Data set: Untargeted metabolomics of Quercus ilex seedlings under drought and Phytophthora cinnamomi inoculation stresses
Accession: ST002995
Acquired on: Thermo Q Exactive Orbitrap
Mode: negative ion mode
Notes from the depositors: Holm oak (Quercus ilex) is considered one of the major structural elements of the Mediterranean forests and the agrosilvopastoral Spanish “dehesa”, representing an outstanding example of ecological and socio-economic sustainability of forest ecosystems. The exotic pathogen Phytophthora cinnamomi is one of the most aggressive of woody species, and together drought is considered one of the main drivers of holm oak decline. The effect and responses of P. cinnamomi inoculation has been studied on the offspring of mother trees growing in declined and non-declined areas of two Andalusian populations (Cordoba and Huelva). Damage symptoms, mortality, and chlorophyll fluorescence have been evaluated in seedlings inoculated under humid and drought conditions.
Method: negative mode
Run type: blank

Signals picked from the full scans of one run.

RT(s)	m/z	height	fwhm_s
1	112.4198	7.4e5	1
2	307.8554	2.9e5	25
2	367.8158	1.6e5	13
2	102.9565	4.8e5	6
3	112.4199	3.5e5	2
3	96.9600	1.9e6	2
4	352.8526	3.2e5	25
4	163.9410	2.1e5	25
4	112.4208	6.2e5	1
4	113.5559	6.1e5	2
4	112.9729	1.6e5	10
4	112.9703	1.5e5	5
5	96.9601	2.0e6	2
5	75.0086	6.2e5	3
5	112.4208	4.9e5	3
6	96.9602	1.9e6	1
6	98.9736	6.7e5	4
6	113.5544	5.0e5	4
6	239.8963	4.2e5	25
6	233.8598	2.1e5	22
8	142.9747	2.4e6	8
8	75.0086	6.8e5	6
8	336.8865	6.1e5	23
8	315.8445	5.5e5	23
9	113.5546	7.8e5	1
9	97.4221	1.6e5	1
9	112.4194	7.8e5	2
9	113.5555	7.0e5	1
10	358.8188	3.3e5	23
11	174.9466	3.0e5	26
12	98.9736	6.8e5	3
13	112.4192	6.5e5	3
13	113.5557	6.4e5	2
13	102.9566	5.7e5	8
13	231.8627	5.6e5	24
13	142.9748	2.4e6	3
13	89.0243	1.2e6	4
13	315.8632	1.5e5	23
14	75.0086	6.9e5	5
14	113.5539	6.0e5	4
14	112.4202	5.7e5	1
14	346.8420	2.8e5	23
15	87.0086	7.8e5	10
15	98.9736	6.9e5	6
15	113.0240	4.5e5	3
15	112.9987	2.5e5	6
15	284.8681	2.0e5	24
16	142.9747	2.5e6	2
16	89.0243	1.1e6	2
16	381.8106	1.6e5	14
17	112.9461	3.1e5	13
17	112.9895	2.1e6	22
18	142.9748	2.2e6	2
18	89.0243	1.2e6	2
18	87.0086	8.3e5	2
18	75.0086	7.3e5	3
18	113.0243	4.5e5	4
18	96.9600	2.2e6	1
19	231.8843	1.8e5	10
19	112.4231	1.5e5	4
20	89.0243	1.1e6	2
20	87.0086	8.0e5	3
20	113.5540	6.6e5	2
20	112.4210	6.1e5	2
20	112.4196	7.1e5	3
20	113.5557	6.9e5	2
20	96.5192	1.5e5	2
20	97.4228	1.5e5	2
21	142.9748	2.3e6	11
21	112.4185	3.0e5	5
21	113.5575	1.7e5	4
21	75.0086	7.2e5	5
22	198.8944	4.7e5	26
22	294.8706	6.6e5	25
22	194.8989	1.6e5	13
22	289.8686	1.6e5	4
23	237.8972	1.0e6	4
23	187.9415	2.9e5	4
23	305.8844	2.4e5	3
23	335.8739	1.7e5	4
23	231.9312	1.7e6	4
23	113.5539	5.0e5	2
23	186.9337	3.1e5	2
23	179.8919	2.4e5	2
23	299.9184	2.4e5	4
23	180.8994	3.7e5	10
23	308.9261	3.6e5	2
23	173.9258	2.7e5	4
23	282.9201	2.1e5	2
23	129.9362	2.0e5	3
23	134.8944	1.9e5	3
23	206.9723	3.0e6	2
23	212.9383	1.9e6	2
23	184.9434	1.3e6	2
23	150.9826	8.9e5	2
23	256.9547	8.1e5	2
23	280.9254	4.8e5	2
23	264.9096	3.8e5	2
23	228.9595	3.4e5	3
23	258.9437	3.1e5	2
23	310.9151	2.7e5	3
23	330.9080	2.5e5	2
23	329.8655	2.5e5	2
23	360.8973	2.4e5	2
23	230.9488	2.4e5	2
23	295.9048	1.9e5	2
23	334.8916	1.7e5	1
23	332.8963	1.6e5	2
24	262.9207	7.0e5	3
24	195.8105	3.5e5	2
24	197.8076	3.5e5	3
24	162.8388	2.6e5	3
24	246.9646	2.3e5	2
24	205.8393	2.3e5	2
24	168.9487	1.7e5	2
24	199.8047	1.7e5	9
24	210.9496	1.3e6	2
24	216.8983	5.3e5	2
24	164.9442	4.6e5	2
24	148.9495	4.2e5	2
24	232.9313	4.0e5	2
24	130.9834	3.9e5	2
24	170.8330	2.9e5	2
24	112.4224	2.6e5	3
24	362.8746	2.5e5	4
24	160.8416	2.2e5	4
24	268.8697	2.0e5	2
24	275.9056	1.8e5	2
24	200.9207	1.8e5	2
24	215.8680	1.6e5	2
24	280.9403	1.5e5	2
24	232.9146	1.5e5	3
24	278.8983	1.8e6	2
24	242.9430	1.5e6	3
24	164.9269	1.5e6	2
24	208.9166	1.4e6	2
24	272.8984	1.1e6	2
24	248.9090	1.0e6	3
24	304.9137	7.9e5	2
24	294.9142	6.3e5	3
24	146.9610	6.0e5	2
24	330.8695	4.8e5	2
24	310.8795	4.5e5	1
24	324.8696	4.4e5	2
24	159.9790	4.3e5	2
24	166.9240	4.2e5	2
24	371.8492	4.0e5	2
24	288.9360	3.8e5	1
24	180.9217	3.5e5	2
24	320.8859	3.4e5	2
24	365.8831	3.2e5	2
24	291.8831	2.7e5	2
24	328.8936	2.4e5	2
24	300.8803	2.2e5	3
24	192.9389	2.0e5	2
24	326.8515	2.0e5	2
24	168.8360	1.9e5	2
24	246.8860	1.9e5	2
24	398.8571	1.8e5	3
24	271.8990	1.7e5	2
24	294.9019	1.7e5	1
24	218.8952	1.6e5	2
24	372.9008	1.5e5	1
24	230.9555	1.5e5	2
24	428.8467	1.5e5	2
25	260.8879	4.2e5	2
25	346.8857	4.0e5	2
25	218.9630	9.6e5	2
25	252.9239	5.2e5	2
25	173.9572	2.1e5	2
25	310.9014	1.9e5	2
25	234.9129	1.6e5	2
26	132.8676	2.1e6	4
26	172.9575	2.0e6	2
26	154.9467	2.4e5	3
26	244.9606	1.6e5	3
26	212.9890	1.5e5	2
26	307.8903	1.5e5	3
26	368.8674	1.5e5	2
26	197.9629	7.3e5	2
26	310.9303	4.9e5	2
26	176.9619	4.1e5	2
26	238.9099	1.8e5	3
26	284.9154	2.9e6	3
26	384.9345	2.8e6	2
26	322.9131	2.7e6	2
26	300.9312	1.8e6	2
26	152.9779	1.5e6	2
26	352.9026	1.4e6	2
26	390.9007	1.4e6	2
26	452.9220	1.3e6	1
26	520.9088	1.0e6	1
26	154.9733	9.7e5	2
26	371.9000	7.4e5	2
26	374.8845	6.9e5	2
26	458.8881	5.9e5	1
26	306.8971	5.7e5	2
26	238.9312	5.5e5	2
26	306.9184	5.2e5	2
26	326.9027	4.9e5	2
